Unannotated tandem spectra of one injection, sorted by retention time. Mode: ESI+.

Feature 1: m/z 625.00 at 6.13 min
[369.1674, 999]  [211.1112, 227]  [370.1711, 198]  [409.2491, 191]  [241.0865, 177]  [283.1697, 148]  [265.1596, 112]  [267.1755, 109]
[189.0908, 107]  [396.2536, 88]

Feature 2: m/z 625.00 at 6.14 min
[369.1677, 999]  [368.2227, 424]  [211.1119, 227]  [241.0867, 215]  [370.1714, 200]  [283.1699, 147]  [328.1913, 126]  [396.2542, 122]
[300.1969, 119]  [265.1595, 114]

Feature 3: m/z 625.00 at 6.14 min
[368.2222, 999]  [369.1672, 529]  [328.1910, 271]  [369.2249, 249]  [211.1120, 187]  [241.0867, 146]  [300.1960, 113]  [313.1772, 102]
[338.2120, 102]  [370.1710, 100]

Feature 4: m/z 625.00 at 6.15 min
[368.2224, 999]  [328.1913, 302]  [369.2255, 248]  [350.2119, 164]  [369.1673, 151]  [211.1121, 108]  [338.2122, 102]  [313.1750, 75]
[329.1929, 69]  [343.1518, 69]

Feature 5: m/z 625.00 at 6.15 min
[368.2222, 999]  [350.2117, 395]  [328.1911, 357]  [369.2256, 250]  [211.1120, 112]  [343.1520, 111]  [338.2119, 103]  [351.2166, 102]
[329.1927, 84]  [313.1743, 81]

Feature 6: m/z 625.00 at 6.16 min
[368.2224, 999]  [350.2120, 902]  [328.1912, 406]  [369.2260, 243]  [351.2158, 228]  [211.1123, 187]  [343.1520, 159]  [329.1903, 112]
[338.2119, 96]  [313.1754, 95]

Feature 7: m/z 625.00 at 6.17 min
[350.2119, 999]  [368.2223, 546]  [328.1911, 258]  [351.2154, 251]  [211.1122, 209]  [369.2257, 126]  [343.1519, 114]  [329.1853, 92]
[379.2746, 76]  [301.1809, 74]

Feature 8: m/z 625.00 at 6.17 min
[350.2119, 999]  [368.2224, 306]  [211.1121, 252]  [351.2152, 246]  [328.1905, 164]  [437.2799, 150]  [329.1805, 97]  [495.3215, 78]
[301.1812, 76]  [343.1518, 74]

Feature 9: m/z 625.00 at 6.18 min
[350.2116, 999]  [211.1122, 350]  [495.3214, 346]  [437.2799, 291]  [351.2153, 254]  [368.2220, 179]  [329.1776, 135]  [328.1898, 112]
[496.3250, 105]  [299.1646, 101]

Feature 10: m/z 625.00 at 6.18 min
[495.3217, 999]  [350.2117, 826]  [437.2801, 442]  [211.1121, 430]  [369.1672, 328]  [496.3252, 310]  [351.2149, 197]  [299.1648, 185]
[329.1756, 155]  [301.1804, 139]

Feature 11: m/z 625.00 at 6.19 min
[495.3221, 999]  [369.1675, 797]  [350.2119, 314]  [496.3255, 312]  [437.2805, 293]  [211.1122, 292]  [439.2607, 166]  [370.1713, 163]
[299.1652, 153]  [301.1807, 125]

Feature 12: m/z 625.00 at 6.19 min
[369.1674, 999]  [495.3221, 553]  [370.1714, 208]  [211.1120, 187]  [496.3253, 172]  [439.2606, 148]  [437.2796, 129]  [301.1806, 111]
[350.2121, 89]  [435.2647, 77]

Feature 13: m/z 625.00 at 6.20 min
[369.1676, 999]  [495.3221, 248]  [370.1713, 205]  [296.2014, 136]  [211.1118, 129]  [301.1806, 99]  [439.2600, 92]  [496.3255, 78]
[549.3325, 72]  [435.2649, 71]

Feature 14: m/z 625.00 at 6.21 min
[369.1674, 999]  [296.2013, 224]  [370.1714, 214]  [211.1116, 134]  [418.3319, 123]  [495.3218, 122]  [549.3323, 111]  [294.1858, 104]
[301.1803, 101]  [195.1053, 75]

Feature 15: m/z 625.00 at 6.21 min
[369.1672, 999]  [296.2009, 306]  [418.3317, 255]  [294.1857, 234]  [370.1709, 202]  [211.1116, 168]  [195.1048, 149]  [549.3325, 145]
[264.1746, 111]  [301.1806, 99]

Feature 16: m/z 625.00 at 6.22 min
[369.1672, 999]  [294.1856, 480]  [451.2957, 464]  [418.3317, 441]  [296.2009, 386]  [195.1047, 290]  [211.1119, 276]  [264.1750, 248]
[437.2163, 228]  [329.1387, 199]

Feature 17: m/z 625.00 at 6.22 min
[324.2326, 999]  [451.2957, 601]  [369.1674, 245]  [325.2359, 243]  [294.1857, 230]  [452.2990, 179]  [418.3320, 169]  [195.1048, 134]
[211.1121, 134]  [437.2160, 133]

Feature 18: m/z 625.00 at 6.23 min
[324.2327, 999]  [451.2960, 487]  [325.2371, 216]  [452.2994, 141]  [280.2065, 120]  [309.2091, 117]  [294.1858, 113]  [211.1126, 68]
[191.0735, 66]  [195.1046, 65]

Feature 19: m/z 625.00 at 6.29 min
[324.2325, 999]  [325.2357, 202]  [211.0758, 193]  [353.1726, 143]  [211.1123, 87]  [437.2166, 79]  [339.1573, 55]  [292.1887, 37]
[152.1074, 33]  [212.0794, 31]

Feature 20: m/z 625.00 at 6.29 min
[324.2325, 999]  [211.0756, 903]  [353.1725, 391]  [339.1571, 297]  [211.1123, 287]  [437.2163, 243]  [325.2358, 235]  [212.0791, 135]
[352.2273, 134]  [367.1519, 112]

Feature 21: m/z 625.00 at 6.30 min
[211.0756, 999]  [324.2325, 770]  [339.1569, 350]  [211.1122, 269]  [353.1726, 263]  [263.1665, 234]  [352.2274, 209]  [437.2162, 181]
[325.2357, 179]  [367.1516, 162]

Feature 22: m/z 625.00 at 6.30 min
[211.0757, 999]  [324.2324, 807]  [263.1669, 488]  [312.1955, 347]  [339.1572, 333]  [278.1905, 325]  [211.1122, 319]  [352.2276, 306]
[367.1518, 229]  [195.1049, 218]

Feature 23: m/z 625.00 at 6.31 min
[312.1961, 999]  [324.2324, 616]  [263.1670, 511]  [211.0756, 487]  [269.1779, 365]  [278.1908, 350]  [313.1953, 320]  [211.1120, 267]
[195.1048, 226]  [297.1729, 225]

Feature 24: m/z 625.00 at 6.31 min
[312.1960, 999]  [269.1783, 815]  [254.1549, 491]  [297.1734, 485]  [324.2327, 466]  [263.1674, 388]  [283.1682, 320]  [278.1912, 273]
[270.1834, 263]  [282.1498, 245]

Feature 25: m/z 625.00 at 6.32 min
[312.1961, 999]  [269.1779, 538]  [254.1544, 345]  [297.1729, 333]  [313.1980, 193]  [270.1830, 176]  [324.2325, 166]  [282.1494, 166]
[283.1670, 150]  [263.1671, 103]

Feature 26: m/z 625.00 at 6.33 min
[312.1960, 999]  [269.1779, 403]  [254.1544, 258]  [297.1728, 256]  [313.1992, 213]  [270.1830, 134]  [282.1496, 130]  [324.2325, 92]
[283.1656, 87]  [211.1119, 57]

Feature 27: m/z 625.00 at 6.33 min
[312.1958, 999]  [269.1782, 318]  [254.1548, 204]  [313.1993, 203]  [297.1731, 202]  [282.1496, 101]  [270.1832, 99]  [410.2696, 69]
[324.2326, 65]  [301.1805, 61]

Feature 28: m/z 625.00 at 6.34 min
[312.1963, 999]  [269.1779, 274]  [410.2693, 258]  [313.1990, 184]  [254.1545, 167]  [297.1729, 166]  [301.1805, 136]  [282.1496, 81]
[270.1830, 80]  [411.2725, 70]

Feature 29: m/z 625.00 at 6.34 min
[312.1964, 999]  [410.2686, 814]  [301.1803, 498]  [269.1778, 408]  [313.1966, 270]  [254.1545, 247]  [297.1729, 244]  [411.2711, 158]
[324.2325, 151]  [364.2640, 128]

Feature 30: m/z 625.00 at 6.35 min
[410.2692, 999]  [312.1960, 346]  [301.1801, 317]  [411.2728, 228]  [149.0235, 185]  [439.2315, 153]  [395.0736, 147]  [269.1778, 125]
[364.2636, 105]  [313.1938, 93]

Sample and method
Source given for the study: cover crops
Study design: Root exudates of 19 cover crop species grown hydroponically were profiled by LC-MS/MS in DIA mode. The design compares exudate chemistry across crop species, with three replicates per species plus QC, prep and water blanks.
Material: root exudate
Setting: hydroponic
Method: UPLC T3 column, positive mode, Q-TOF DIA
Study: CoverCrop RootExudates LCMS/MS DIA
